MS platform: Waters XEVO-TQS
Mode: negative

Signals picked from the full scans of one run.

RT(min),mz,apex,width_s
4.49,135.923,1.3e6,20
4.49,194.709,1.1e6,24
4.49,339.549,9.8e5,16
4.52,269.116,4.4e6,12
4.52,227.559,2.8e6,63
4.52,126.893,2.0e6,29
4.52,215.712,1.8e6,29
4.52,135.026,1.8e6,16
4.52,194.773,1.5e6,24
4.52,194.581,1.5e6,16
4.52,228.455,1.0e6,12
4.55,227.879,4.1e6,29
4.55,230.568,1.8e6,12
4.55,227.495,1.6e6,43
4.55,224.933,1.5e6,41
4.55,215.969,1.4e6,35
4.55,136.051,1.3e6,22
4.55,61.122,1.2e6,43
4.55,127.149,9.3e5,31
4.59,207.900,2.1e6,16
4.59,127.021,1.5e6,24
4.59,126.829,1.4e6,51
4.59,297.162,1.2e6,35
4.59,216.033,1.1e6,20
4.59,163.139,1.0e6,18
4.59,215.584,1.0e6,27
4.62,136.115,1.6e6,22
4.62,125.997,1.6e6,33
4.66,227.943,3.9e6,57
4.66,94.937,2.1e6,24
4.66,123.627,2.1e6,39
4.66,228.263,2.0e6,35
4.66,294.472,2.0e6,24
4.66,180.941,1.5e6,65
4.66,215.648,1.4e6,14
4.66,284.099,1.3e6,12
4.69,124.075,2.2e6,41
4.72,263.865,1.7e7,6
4.72,263.801,1.7e7,6
4.72,264.058,1.6e7,6
4.72,264.122,1.5e7,6
4.72,263.929,1.5e7,6
4.72,263.673,1.3e7,6
4.72,263.737,1.3e7,6
4.72,264.186,1.3e7,6
4.72,264.250,1.1e7,10
4.72,307.022,1.0e7,6
4.72,264.314,9.6e6,8
4.72,306.894,8.2e6,6
4.72,292.936,7.8e6,10
4.72,307.214,7.1e6,8
4.72,306.766,6.9e6,8
4.72,292.744,6.1e6,8
4.72,306.702,5.9e6,6
4.72,306.638,5.1e6,10
4.72,261.176,4.4e6,10
4.72,261.112,4.4e6,6
4.72,293.512,3.5e6,18
4.72,236.075,3.5e6,16
4.72,236.011,3.2e6,16
4.72,221.091,2.9e6,16
4.72,236.203,2.6e6,12
4.72,97.050,2.3e6,14
4.72,96.858,2.3e6,16
4.72,220.963,2.2e6,12
4.72,97.114,1.6e6,14
4.76,268.476,1.7e7,8
4.76,312.977,1.6e7,8
4.76,313.041,1.5e7,6
4.76,313.169,1.4e7,8
4.76,312.913,1.4e7,10
4.76,312.721,1.3e7,10
4.76,312.849,1.3e7,6
4.76,313.105,1.3e7,10
4.76,246.961,1.2e7,8
4.76,247.089,1.2e7,8
4.76,247.025,1.2e7,8
4.76,246.769,1.2e7,8
4.76,246.833,1.2e7,8
4.76,246.897,1.2e7,8
4.76,246.641,1.2e7,8
4.76,246.705,1.2e7,10
4.76,312.785,1.1e7,6
4.76,247.153,1.1e7,8
4.76,312.593,1.0e7,12
4.76,313.233,1.0e7,8
4.76,247.217,9.8e6,10
4.76,246.577,9.5e6,8
4.76,246.513,8.6e6,8
4.76,268.412,8.5e6,6
4.76,312.657,8.3e6,8
4.76,312.529,8.1e6,6
4.76,313.297,7.5e6,6
4.76,293.000,7.2e6,10
4.76,247.281,7.2e6,8
4.76,269.436,6.8e6,8
4.76,293.192,6.5e6,10
4.76,313.361,5.9e6,6
4.76,246.449,5.9e6,10
4.76,292.808,5.7e6,12
